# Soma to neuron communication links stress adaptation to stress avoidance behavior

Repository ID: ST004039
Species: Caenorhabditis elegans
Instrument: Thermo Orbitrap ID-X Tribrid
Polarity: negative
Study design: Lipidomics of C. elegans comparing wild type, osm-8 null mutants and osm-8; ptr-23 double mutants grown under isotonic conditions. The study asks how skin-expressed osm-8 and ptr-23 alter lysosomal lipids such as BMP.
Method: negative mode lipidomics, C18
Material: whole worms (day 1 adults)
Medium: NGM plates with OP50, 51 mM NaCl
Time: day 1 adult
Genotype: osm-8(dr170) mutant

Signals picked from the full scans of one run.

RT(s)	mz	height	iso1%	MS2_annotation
39	265.148	6.2e5	11
39	314.080	4.3e5	14
39	473.283	3.5e5	31
41	274.039	4.4e5	-
41	353.013	2.4e5	-
42	449.173	3.2e5	-
44	305.023	1.5e6	-
44	387.026	9.5e5	-
45	303.085	1.9e6	17
45	338.124	8.7e5	14	C16H20NO7-
45	278.103	5.8e5	13	C14H16NO5-
47	346.195	8.1e5	-
47	351.203	3.2e5	33
47	297.134	3.1e5	20	C15H21O6-
50	457.161	5.8e5	31
50	279.124	3.4e5	20	C15H19O5-
50	331.212	3.2e5	17	C17H31O6-
50	274.039	3.0e5	-
51	299.026	2.7e6	3
51	300.025	4.6e5	10
51	274.181	4.1e5	19
51	271.191	3.8e5	19	C15H27O4-
51	256.192	3.3e5	16	C14H26NO3-
51	253.144	3.2e5	-	C14H21O4-
56	293.070	2.0e6	8
56	294.069	3.0e5	-
56	347.057	2.5e5	-
57	309.171	3.4e5	-	C17H25O5-
57	377.003	3.3e5	24
59	358.993	4.4e5	23
59	465.235	2.7e5	22
60	373.045	1.4e6	26
62	277.144	7.3e5	24	C16H21O4-
62	317.139	3.7e5	19
65	374.244	2.0e6	25
65	434.266	1.4e6	18
65	297.107	3.1e5	-
67	265.148	3.1e6	13
67	293.176	1.7e6	21	C17H25O4-
67	437.240	3.9e5	-
67	407.192	2.8e5	30
67	325.238	2.7e5	-
67	445.066	2.5e5	-
67	422.231	2.4e5	-
67	328.167	2.4e5	-
68	317.160	4.7e5	15
68	261.149	4.3e5	-
68	287.186	3.8e5	-
68	327.254	2.4e5	-
70	473.200	3.8e5	-
70	263.165	3.2e5	-	C16H23O3-
70	371.171	3.1e5	-
71	473.218	8.6e7	27
71	367.089	1.8e6	17
71	459.202	1.2e6	30
71	449.173	1.1e6	29
71	887.421	4.8e5	56
71	345.155	4.2e5	-	C16H25O8-
71	535.233	3.7e5	36
71	489.213	3.4e5	50
71	391.197	2.9e5	30
71	387.202	2.8e5	-
71	403.197	2.8e5	26	C19H31O9-
71	375.166	2.7e5	-
73	433.012	6.5e5	31
73	309.119	5.3e5	-
73	293.086	4.5e5	-
73	289.129	4.3e5	-	C13H21O7-
73	311.223	2.4e5	-
74	445.199	1.5e6	23	C21H34O8P-
74	448.174	3.5e5	-
74	313.238	2.6e5	-	C18H33O4-
74	371.047	2.6e5	-
74	421.155	2.5e5	24
77	436.247	2.4e5	-
80	293.124	2.3e6	10
83	265.148	3.3e6	13
88	359.047	6.8e5	-
88	299.026	5.1e5	-
91	293.139	8.1e5	18
96	361.132	5.7e5	10
97	313.078	2.4e5	-
100	353.091	6.0e5	11
106	441.107	4.0e5	-
108	314.234	3.0e5	18
109	271.228	3.9e5	17
111	498.262	7.9e5	26	LPE 20:5, C25H42NO7P [M-H]-
111	600.330	6.3e5	36
114	323.117	7.6e5	8
114	269.212	5.9e5	20	C16H29O3-
114	383.138	3.3e5	13
128	293.179	8.7e5	13
129	328.249	1.1e6	22	C18H34NO4-
131	473.283	3.7e5	30
134	373.045	1.3e6	-
134	374.044	2.9e5	-
134	375.042	2.5e5	-
134	316.249	2.5e5	-
135	435.151	3.7e5	20
138	307.122	3.2e6	9
138	291.091	4.9e5	8
138	308.122	4.1e5	16
143	500.278	3.4e5	26
143	540.330	2.6e5	33
147	476.278	2.1e6	26	C23H44NO7P [M-H]-
150	578.346	6.0e5	27
150	354.265	2.5e5	22	C20H36NO4-
153	367.089	3.9e5	-
157	506.288	2.6e5	26
160	271.228	4.1e5	20	C16H31O3-
164	342.265	1.8e6	21	C19H36NO4-
167	464.278	1.3e6	22	LPE 17:1, C22H44NO7P [M-H]-
169	502.294	5.5e5	24	LPE 20:3, C25H46NO7P [M-H]-
169	299.259	4.3e5	-
172	566.346	1.6e6	29	C27H53NO9P-
172	536.299	5.1e5	30	C25H47NO9P-
173	439.285	2.8e6	31	C28H39O4-
173	435.151	9.2e5	19
176	301.166	1.2e7	13
176	361.187	6.3e6	13	C17H29O8-
176	302.165	7.8e5	23
176	264.160	5.0e5	20
176	347.171	4.5e5	-	C16H27O8-
181	473.282	1.6e6	27
181	464.278	7.1e5	25
184	365.212	3.9e5	31
184	435.275	3.0e5	31
192	427.110	7.5e5	19
193	478.294	1.5e7	25	C23H45NO7P-
193	314.270	2.0e6	17	C18H36NO3-
193	374.291	1.9e6	26	C20H40NO5-
193	560.297	3.9e5	-
193	356.280	2.8e5	-	C20H38NO4-
196	441.203	8.5e5	28
196	275.201	8.3e5	13
198	587.406	1.2e7	30
198	580.362	1.7e6	36
198	452.278	1.2e6	20	LPE 16:0, C21H44NO7P [M-H]-
198	586.399	7.9e5	-
198	669.408	3.6e5	33
198	381.141	2.8e5	-
198	1115.797	2.5e5	-
201	299.201	1.1e6	22
205	678.398	3.6e5	35
207	485.337	4.7e6	25
207	478.293	3.8e6	25	LPE 18:1, C23H46NO7P [M-H]-
207	484.331	2.9e5	-
208	475.327	3.0e6	27
208	506.288	1.8e6	27	C24H45NO8P-
210	421.154	5.7e5	20
210	251.201	4.2e5	15
210	504.309	3.8e5	-	LPE 20:2, C25H48NO7P [M-H]-
211	568.362	4.3e5	37
213	509.170	3.7e5	30
214	391.179	3.2e5	-
214	327.254	2.6e5	24	C19H35O4-
216	451.201	4.4e5	-
216	648.388	2.4e5	-
217	301.217	3.8e7	20	C20H29O2-
217	466.293	2.0e6	22	LPE 17:0, C22H46NO7P [M-H]-
217	257.227	1.1e6	21
217	383.220	9.9e5	23
219	404.301	1.7e6	22	C21H42NO6-
219	312.254	1.0e6	17	C18H34NO3-
219	339.290	6.0e5	28
219	344.280	3.6e5	-
220	369.301	2.9e5	-	C22H41O4-
220	748.440	2.8e5	35
222	297.243	1.0e6	19	C18H33O3-
223	299.259	5.9e5	21
223	405.222	2.6e5	31
225	695.311	6.6e6	40
225	698.286	3.6e5	-
225	411.348	3.1e5	33
226	341.269	4.9e6	20	C20H37O4-
226	277.217	4.2e6	20	C18H29O2-
226	358.296	3.6e5	-	C20H40NO4-
226	503.214	3.6e5	41
228	594.377	1.9e6	31
228	381.337	6.6e5	29
228	548.416	2.9e5	32
230	414.358	2.8e5	22
231	265.217	4.4e5	17
231	692.414	4.1e5	43
234	492.309	1.6e6	27
234	441.107	5.0e5	-
237	303.233	6.0e6	-	C20H31O2-
237	509.170	4.0e5	26
240	461.312	4.5e5	31
242	253.217	2.2e6	18
243	435.151	4.3e5	18
245	375.185	4.4e6	13
245	304.236	1.2e6	-
245	376.184	3.5e5	23
245	401.290	2.8e5	31	C22H41O6-
246	489.343	1.5e6	33
248	480.309	2.5e6	27
254	279.233	1.2e7	20
254	361.236	3.0e5	-
257	389.290	1.0e6	19
258	478.330	6.7e5	27
261	422.350	3.2e6	24
263	415.306	5.0e5	27	C23H43O6-
264	503.214	1.0e6	32
266	359.153	3.8e5	-
269	464.314	2.6e6	25
271	305.248	5.8e6	20
271	396.218	1.7e6	28
274	466.330	2.9e6	27
277	267.233	1.3e7	20
277	351.233	1.5e6	29
277	349.236	3.7e5	-	C19H34NaO4-
278	423.384	4.5e5	-
278	449.203	3.7e5	21
281	943.373	3.0e5	65
284	303.233	2.6e5	22
290	255.223	8.1e5	27
290	495.172	7.4e5	39
290	273.134	5.4e5	-	C13H21O6-
290	389.181	3.6e5	-	C18H29O9-
290	461.239	2.5e5	32
292	255.233	1.9e8	17
292	337.236	3.6e6	23
292	511.473	1.6e6	33	C32H63O4-
292	333.155	5.6e5	22	C15H25O8-
292	419.239	5.0e5	25
292	273.098	4.5e5	24	C12H17O7-
292	329.160	4.4e5	15	C16H25O7-
292	287.113	3.2e5	27	C13H19O7-
292	433.112	3.1e5	-
292	533.455	2.8e5	-	C32H62NaO4-
292	430.113	2.8e5	-
292	431.111	2.6e5	-
293	255.240	1.2e6	-
293	255.244	6.7e5	-
293	373.186	4.0e5	-	C18H29O8-
293	431.228	3.0e5	-
293	359.171	2.9e5	-	C17H27O8-
293	313.129	2.6e5	-
293	432.192	2.5e5	-
293	475.254	2.5e5	-
298	489.343	4.1e5	-	C26H49O8-
300	281.248	3.1e7	19
300	363.251	1.0e6	19	C20H36NaO4-
303	429.322	2.7e5	25	C24H45O6-
307	508.340	5.5e5	31	LPE 20:0, C25H52NO7P [M-H]-
313	307.264	8.7e5	21
318	269.248	3.7e6	19
322	417.322	4.0e6	25	C23H45O6-
330	269.248	2.9e6	19
335	295.264	9.8e5	23
335	813.470	7.3e5	51	PG 40:10, C46H71O10P [M-H]-
350	295.264	1.3e7	19
350	377.267	4.5e5	26	C21H38NaO4-
354	789.470	2.5e5	44	PG 38:8, C44H71O10P [M-H]-
359	874.580	2.6e5	45
363	443.247	1.8e7	21
363	479.224	3.8e5	31
363	506.243	3.7e5	40
363	525.250	3.6e5	27
363	727.518	2.6e5	56
365	858.528	7.5e5	52	PC 38:9, C46H74NO8P [M+CH3COO]-
374	463.346	3.0e5	-
374	283.248	2.6e5	-
376	283.264	1.5e8	19
376	365.267	4.2e6	21
376	567.535	2.1e6	34	C36H71O4-
376	589.517	4.9e5	37	C36H70NaO4-
376	461.144	2.8e5	-
376	580.339	2.7e5	-
377	283.272	1.6e6	-
377	283.254	1.2e6	-
377	447.270	6.8e5	17
377	383.189	2.8e5	-
377	401.327	2.4e5	-
379	309.280	6.3e5	27
383	815.486	2.9e5	54
389	834.528	2.5e5	53	PC 36:7, C44H74NO8P [M+CH3COO]-
389	409.368	2.4e5	26
397	884.543	6.4e6	57	PC 40:10, C48H76NO8P [M+CH3COO]-
397	966.546	4.2e5	60
400	538.411	5.6e6	33
400	791.486	3.7e5	56	PG 38:7, C44H73O10P [M-H]-
400	620.414	2.9e5	36
408	564.344	4.6e6	35
408	346.177	1.7e6	21
408	517.266	5.0e5	31
408	845.506	3.1e5	53
417	563.235	2.8e5	37
421	782.476	2.8e5	42	PE 40:10, C45H70NO8P [M-H]-
423	860.543	2.7e6	54	PC 38:8, C46H76NO8P [M+CH3COO]-
424	942.546	2.7e5	49
424	822.528	2.5e5	44	PC 35:6, C43H74NO8P [M+CH3COO]-
429	297.280	7.7e5	-
432	848.543	3.0e5	46	PC 37:7, C45H76NO8P [M+CH3COO]-
434	563.235	5.1e5	36
435	425.363	1.4e6	28	C26H49O4-
438	886.559	2.3e6	54	PC 40:9, C48H78NO8P [M+CH3COO]-
438	779.486	4.5e5	58	PG 37:6, C43H73O10P [M-H]-
441	855.502	2.8e5	49	PI 36:5, C45H77O13P [M-H]-
444	881.517	1.9e6	54
447	810.528	4.0e5	57	PC 34:5, C42H74NO8P [M+CH3COO]-
450	409.311	1.1e6	29
450	758.476	2.8e5	39	PE 38:8, C43H70NO8P [M-H]-
458	836.543	1.2e6	53	PC 36:6, C44H76NO8P [M+CH3COO]-
461	886.559	2.8e6	62	PC 40:9, C48H78NO8P [M+CH3COO]-
461	968.562	2.5e5	55
467	784.491	2.7e5	48	PE 40:9, C45H72NO8P [M-H]-
469	711.447	2.7e5	43
470	793.501	1.1e6	53
482	862.559	4.6e6	55	PC 38:7, C46H78NO8P [M+CH3COO]-
482	944.562	3.6e5	53
482	888.574	2.7e5	62	PC 40:8, C48H80NO8P [M+CH3COO]-
485	824.544	2.2e6	49	PC 35:5, C43H76NO8P [M+CH3COO]-
485	774.528	2.8e5	48	PC 31:2, C39H74NO8P [M+CH3COO]-
488	820.512	4.9e5	56
488	337.311	4.4e5	22
490	311.295	4.0e6	21
490	812.544	3.7e5	50
494	437.400	5.6e5	31
494	869.517	4.0e5	56	PI 37:5, C46H79O13P [M-H]-
498	382.332	3.2e5	29
498	821.589	2.6e5	47
510	888.575	2.4e6	56	PC 40:8, C48H80NO8P [M+CH3COO]-
514	760.491	6.3e5	51	PE 38:7, C43H72NO8P [M-H]-
514	839.562	5.1e5	30
516	566.442	3.5e6	36
516	800.544	5.6e5	49	PC 33:3, C41H76NO8P [M+CH3COO]-
517	895.533	1.0e6	53	PI 39:6, C48H81O13P [M-H]-
520	757.502	2.7e5	48	PG 35:3, C41H75O10P [M-H]-
523	808.512	3.3e5	51
525	838.559	9.1e5	-	PC 36:5, C44H78NO8P [M+CH3COO]-
530	864.574	1.4e6	55	PC 38:6, C46H80NO8P [M+CH3COO]-
533	850.559	5.2e6	54	PC 37:6, C45H78NO8P [M+CH3COO]-
533	932.562	4.5e5	44
534	747.565	3.3e5	41
536	888.575	3.8e5	47	PC 40:8, C48H80NO8P [M+CH3COO]-
539	788.544	4.4e5	48	PC 32:2, C40H76NO8P [M+CH3COO]-
543	786.507	2.5e5	64	C45H74NO8P [M-H]-
545	807.517	6.0e5	52	PG 39:6, C45H77O10P [M-H]-
548	826.559	1.0e6	52
552	814.559	1.1e6	47	PC 34:3, C42H78NO8P [M+CH3COO]-
552	965.535	3.3e5	66
552	776.544	3.0e5	41
554	883.532	4.9e6	55
555	453.394	4.4e5	32	C28H53O4-
559	771.517	3.7e5	50
560	325.311	1.1e6	22
562	788.544	4.0e5	49	PC 32:2, C40H76NO8P [M+CH3COO]-
562	629.536	3.3e5	44
563	890.590	5.3e5	58	PC 40:7, C48H82NO8P [M+CH3COO]-
566	826.559	1.7e6	48
566	838.559	1.1e6	57	PC 36:5, C44H78NO8P [M+CH3COO]-
566	748.491	5.9e5	54	PE 37:6, C42H72NO8P [M-H]-
572	864.574	9.1e6	53	PC 38:6, C46H80NO8P [M+CH3COO]-
572	946.577	4.6e5	57
580	840.574	1.9e6	54
580	792.517	2.9e5	39
581	740.545	1.0e7	40
581	739.539	6.4e5	-
581	822.548	3.7e5	44
581	798.528	2.9e5	37
581	357.191	2.5e5	-	C18H29O7-
583	802.559	1.2e6	48	PC 33:2, C41H78NO8P [M+CH3COO]-
584	852.574	1.2e6	57	PC 37:5, C45H80NO8P [M+CH3COO]-
590	776.544	3.3e5	48	PC 31:1, C39H76NO8P [M+CH3COO]-
594	890.590	7.4e5	61	PC 40:7, C48H82NO8P [M+CH3COO]-
603	724.492	3.5e5	45	PE 35:4, C40H72NO8P [M-H]-
604	736.492	3.1e6	47
604	802.559	2.3e6	49	PC 33:2, C41H78NO8P [M+CH3COO]-
606	822.528	5.4e5	49
606	756.518	2.9e5	40
609	585.329	1.7e7	39
609	762.507	5.3e6	48
609	840.575	1.8e6	54
609	759.517	7.6e5	53	PG 35:2, C41H77O10P [M-H]-
609	648.324	4.8e5	49
610	844.510	2.7e5	66
613	724.514	2.6e5	45
615	852.575	1.9e6	58	PC 37:5, C45H80NO8P [M+CH3COO]-
615	861.548	5.0e5	51	PI 36:2, C45H83O13P [M-H]-
616	719.489	8.4e5	48
618	828.575	8.2e5	55	PC 35:3, C43H80NO8P [M+CH3COO]-
619	750.507	2.6e5	53	PE 37:5, C42H74NO8P [M-H]-
621	700.491	4.6e5	43	PE 33:2, C38H72NO8P [M-H]-
626	866.590	2.8e6	51	PC 38:5, C46H82NO8P [M+CH3COO]-
626	738.507	2.8e5	43	PE 36:4, C41H74NO8P [M-H]-
627	948.593	2.7e5	57
629	674.476	4.8e5	39	PE 31:1, C36H70NO8P [M-H]-
632	786.528	4.1e5	42
635	339.326	2.2e6	22
635	910.578	3.1e5	45
636	828.575	4.9e6	51
636	790.559	1.2e6	46	PC 32:1, C40H78NO8P [M+CH3COO]-
636	885.548	3.3e5	46
639	796.652	4.8e6	45
641	878.655	2.9e5	54
644	712.491	7.3e5	42	PE 34:3, C39H72NO8P [M-H]-
645	700.491	6.7e5	46	PE 33:2, C38H72NO8P [M-H]-
647	738.507	1.1e6	49	PE 36:4, C41H74NO8P [M-H]-
